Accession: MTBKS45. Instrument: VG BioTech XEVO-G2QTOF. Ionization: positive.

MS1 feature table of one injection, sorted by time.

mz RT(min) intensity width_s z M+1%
199.170 10.96 3.7e2 1 - -
650.368 10.96 3.2e2 1 - -
644.495 10.97 5.6e2 2 1 30
482.413 10.97 5.5e2 1 - -
615.492 10.97 4.9e2 1 - -
438.374 10.97 4.3e2 2 - -
694.409 10.97 3.1e2 2 - -
438.388 10.97 3.4e2 1 - -
184.986 10.97 3.3e2 2 - -
282.277 10.97 6.1e2 1 - -
219.175 10.97 4.5e2 2 - -
133.081 10.98 3.8e2 1 - -
336.322 10.98 4.0e2 1 - -
228.201 10.98 3.2e2 1 - -
644.508 10.98 3.0e2 2 - -
251.192 10.98 3.0e2 1 - -
114.092 10.98 2.9e2 1 - -
590.426 10.98 2.9e2 3 - -
124.086 10.98 2.8e2 1 - -
136.022 10.98 5.9e2 4 - -
650.382 10.98 3.8e2 1 - -
195.138 10.98 5.1e2 1 - -
279.154 10.98 3.1e2 1 - -
562.321 10.98 2.7e2 0 - -
600.469 10.98 6.3e2 2 - -
336.332 10.98 4.1e2 1 - -
149.133 10.98 3.2e2 1 - -
109.101 10.99 4.4e2 1 - -
142.122 10.99 3.0e2 1 - -
155.108 10.99 2.9e2 2 - -
606.348 10.99 3.8e2 2 - -
170.155 10.99 3.4e2 1 - -
184.171 10.99 4.4e2 2 - -
562.329 10.99 4.2e2 1 - -
198.186 10.99 4.1e2 2 - -
199.184 10.99 3.4e2 1 - -
458.351 10.99 3.0e2 1 - -
179.179 10.99 2.9e2 1 - -
172.133 10.99 2.9e2 1 - -
283.264 10.99 2.7e2 2 - -
